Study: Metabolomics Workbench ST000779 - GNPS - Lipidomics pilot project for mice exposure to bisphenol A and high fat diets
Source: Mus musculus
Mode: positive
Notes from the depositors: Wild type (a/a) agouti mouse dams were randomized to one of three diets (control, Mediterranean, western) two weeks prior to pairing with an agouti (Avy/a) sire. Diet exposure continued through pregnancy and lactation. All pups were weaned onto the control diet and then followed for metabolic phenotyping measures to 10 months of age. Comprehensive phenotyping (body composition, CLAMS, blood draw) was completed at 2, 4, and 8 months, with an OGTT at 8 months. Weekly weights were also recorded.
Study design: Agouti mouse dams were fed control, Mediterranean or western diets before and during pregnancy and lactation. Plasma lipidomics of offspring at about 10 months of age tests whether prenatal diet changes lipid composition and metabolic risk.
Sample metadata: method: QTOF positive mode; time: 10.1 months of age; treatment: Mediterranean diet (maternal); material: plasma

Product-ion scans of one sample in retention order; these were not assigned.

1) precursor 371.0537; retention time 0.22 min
strong (>30%): 195.035 371.054
medium (5-30%): 329.008 217.018 310.998 268.950 116.967
weak (<5%): 353.045 184.856

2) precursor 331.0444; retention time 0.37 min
strong (>30%): 166.950 331.046 150.976
medium (5-30%): 287.055 292.876 315.080 225.056 314.986 204.124 114.892 232.990 270.949 315.131 269.043 217.020
weak (<5%): 243.063 258.110 207.044 112.894 136.940 293.157 233.123 248.781 255.116 248.953 254.975 270.831 293.117 181.064 195.043

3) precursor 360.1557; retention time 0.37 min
strong (>30%): 166.950 331.045 112.896 262.757 287.055
medium (5-30%): 292.878 315.081 225.054 330.962 114.892 260.766 150.976 315.153 212.849 270.951 269.042 305.071 179.989 199.074 258.129 331.110 243.067 195.978 314.983 276.900 248.775 254.973 204.126 284.809 315.133 196.871 293.154 286.798 261.934 136.942 272.825

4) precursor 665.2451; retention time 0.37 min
strong (>30%): 331.045 287.055 166.951 262.755 500.898 665.238 292.874 277.909
medium (5-30%): 330.958 316.923 386.997 286.803 276.897 138.940 218.941 360.737 300.940 566.941 360.154 466.964 302.944 225.054 566.753 243.063 647.237 315.135 566.980 268.831 248.781 315.090 529.209 360.189 500.975 331.084 320.917 314.977

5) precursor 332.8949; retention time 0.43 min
strong (>30%): 234.918 136.941
medium (5-30%): 332.896 319.096 218.943
weak (<5%): 220.942

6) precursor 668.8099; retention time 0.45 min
strong (>30%): 514.871 234.916 318.920 612.851 316.922 292.874 416.894 236.916 570.832 332.890 334.893 218.943 472.853 668.808 176.876 414.900
medium (5-30%): 580.899 488.828 220.941 392.904 400.919 482.923 308.847 300.951 512.877 356.858 376.929 294.872 482.884 398.921 572.878 530.901 612.918 294.930 136.941 552.802

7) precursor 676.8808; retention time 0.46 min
strong (>30%): 316.921 578.900 480.925 292.876 234.916 218.943 514.874 676.878 496.901 612.849 570.827 300.947 472.854 668.808
medium (5-30%): 398.924 308.853 332.895 136.939 318.917 334.893 432.869 416.891 512.870 578.740 580.902 668.718 414.891 570.939 236.917 176.875 332.913 488.833 444.905 482.931 428.943 356.855

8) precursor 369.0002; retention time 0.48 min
strong (>30%): 369.002
medium (5-30%): 270.948 337.107 277.085
weak (<5%): 325.013 307.000 254.973 336.975 337.174 308.982 337.063 112.897 287.044 270.827 271.050

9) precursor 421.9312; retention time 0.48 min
strong (>30%): 369.002 421.932
medium (5-30%): 270.948 337.107
weak (<5%): 325.011 368.923 369.168 369.133 277.087

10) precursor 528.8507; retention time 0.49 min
strong (>30%): 421.932 369.003
medium (5-30%): 234.917 332.896 270.945 422.237 422.164
weak (<5%): 136.940 484.918 337.109 430.871 446.908

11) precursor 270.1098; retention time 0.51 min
strong (>30%): 270.110
medium (5-30%): 140.069 149.059 193.163 175.145 171.146 210.186 55.063 253.180 177.124
weak (<5%): 228.185 155.106 67.057 144.098 84.083 81.075 76.078

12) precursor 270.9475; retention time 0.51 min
strong (>30%): 270.946
medium (5-30%): 193.159 112.896 140.069 229.197 95.089 168.078 155.027 149.094
weak (<5%): 255.108 176.151 171.148 253.177 228.203 210.182 170.114 160.085 55.056 69.074

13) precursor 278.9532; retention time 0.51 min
strong (>30%): 149.022 270.946 201.046 270.111
medium (5-30%): 158.997 180.966 270.297 219.057 136.975 271.112 173.052 159.031 94.931 271.076 271.132 271.148 278.951 271.191 175.146 177.043 177.007 136.940 211.178 98.977 210.189 209.145 205.087 196.920 95.086 271.048 261.184 196.873 193.155 183.038
weak (<5%): 196.060 171.033

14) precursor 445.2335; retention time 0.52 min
strong (>30%): 425.137 445.235 59.064
medium (5-30%): 443.235
weak (<5%): 360.958 406.956 399.168

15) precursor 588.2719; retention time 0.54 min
strong (>30%): 453.167
medium (5-30%): 588.271 469.162 552.331 454.172 529.193
weak (<5%): 184.075 534.322

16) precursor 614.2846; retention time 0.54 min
strong (>30%): 614.283 453.169 588.272 555.210
medium (5-30%): 529.199 469.159 552.327 454.173
weak (<5%): 588.374 534.314 184.076

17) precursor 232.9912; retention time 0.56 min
strong (>30%): 232.992 228.198 187.128 175.149
medium (5-30%): 193.157 211.170 151.145 163.071 165.163
weak (<5%): 217.158 211.188 147.114 229.178 211.132 172.096 155.104 69.044

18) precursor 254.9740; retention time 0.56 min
strong (>30%): 163.075 88.023 232.991
medium (5-30%): 228.196 239.149 254.973 233.208 239.135 239.018 197.090
weak (<5%): 187.128 73.000 193.172 175.148 221.157

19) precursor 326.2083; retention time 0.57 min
strong (>30%): 261.110 326.211 266.152
medium (5-30%): 232.994 261.069 249.072 266.184 261.141 255.197 266.229 255.155
weak (<5%): 163.084 254.965 84.083 201.124 175.155 59.066

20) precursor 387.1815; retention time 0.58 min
strong (>30%): 346.020 302.032
medium (5-30%): 105.071 331.046 387.181 287.058
weak (<5%): 258.042 242.016 328.012 346.310 286.002 194.022 260.019 284.020 346.255 326.211

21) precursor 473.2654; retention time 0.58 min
strong (>30%): 473.265 59.064
medium (5-30%): 437.195

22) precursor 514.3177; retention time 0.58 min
strong (>30%): 514.317 473.266
medium (5-30%): 100.114 415.213
weak (<5%): 119.087 281.139 135.082 83.087 512.698

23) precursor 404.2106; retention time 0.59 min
strong (>30%): 397.201 387.177 105.070
medium (5-30%): 267.123 397.284 121.065 404.208 344.263 362.280 147.067 395.950 151.075 397.062 171.123
weak (<5%): 387.206 363.171 295.041 159.117 69.038 111.043 85.029 181.106 397.169 156.093

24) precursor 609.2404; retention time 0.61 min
strong (>30%): 195.036 609.240
medium (5-30%): 503.283 502.281
weak (<5%): 415.212

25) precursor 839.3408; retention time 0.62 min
strong (>30%): 195.036 609.240
medium (5-30%): 453.167 618.174 502.278 503.281 723.271 723.225 425.133
weak (<5%): 663.176 485.312 460.271 723.410 415.204

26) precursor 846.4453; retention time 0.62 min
strong (>30%): 415.211 432.238
medium (5-30%): 846.442 281.138
weak (<5%): 119.086

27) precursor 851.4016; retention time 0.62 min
strong (>30%): 437.193 851.397
medium (5-30%): 415.212 432.238 846.440

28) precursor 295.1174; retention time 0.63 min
strong (>30%): 133.065 195.037 237.085
medium (5-30%): 295.118 116.968 277.233 134.978 151.076
weak (<5%): 116.983 99.047

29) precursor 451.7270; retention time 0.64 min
strong (>30%): 418.220 353.079
medium (5-30%): 353.028 315.198 195.031 247.122 269.004 418.188
weak (<5%): 309.037 418.249 311.025

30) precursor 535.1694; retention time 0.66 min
strong (>30%): 453.167 516.321
medium (5-30%): 535.161 513.180 417.218
weak (<5%): 437.192 516.163 471.165

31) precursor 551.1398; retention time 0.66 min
strong (>30%): 453.167
medium (5-30%): 516.322 551.134 535.160 535.323 513.183
weak (<5%): 437.193

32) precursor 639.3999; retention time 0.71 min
strong (>30%): 453.168 225.197
medium (5-30%): 639.399
weak (<5%): 415.213

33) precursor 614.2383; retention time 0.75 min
strong (>30%): 555.168 514.317
medium (5-30%): 415.212 496.156 612.242

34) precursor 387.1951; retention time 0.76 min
strong (>30%): 303.232 331.131 387.193 175.015
medium (5-30%): 285.223 241.175 267.210 275.068 370.194 231.079
weak (<5%): 201.128 314.125 219.139 243.210 257.186 233.153 205.122

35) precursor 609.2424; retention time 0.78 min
strong (>30%): 195.036
medium (5-30%): 609.240 502.281 415.212
weak (<5%): 460.269

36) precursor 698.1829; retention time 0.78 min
strong (>30%): 656.169 698.179 638.158 195.036
medium (5-30%): 594.167 521.140 609.240 502.277
weak (<5%): 626.159 415.212 498.150 612.179

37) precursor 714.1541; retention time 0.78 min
strong (>30%): 714.151 656.169 672.141 654.130 698.179
medium (5-30%): 610.142 521.140 594.169 638.156 626.160
weak (<5%): 612.180 537.111 498.149

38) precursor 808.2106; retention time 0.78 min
strong (>30%): 672.140 808.208 614.180 714.152
medium (5-30%): 610.139 656.170 698.182 654.134
weak (<5%): 537.109 642.132 521.143 616.179

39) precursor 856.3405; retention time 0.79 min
strong (>30%): 437.194 616.176
medium (5-30%): 856.344 851.395

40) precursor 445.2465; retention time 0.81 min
strong (>30%): 370.295 445.245
medium (5-30%): 59.062 427.243 232.992 313.118 311.221
weak (<5%): 369.187 314.128 427.145
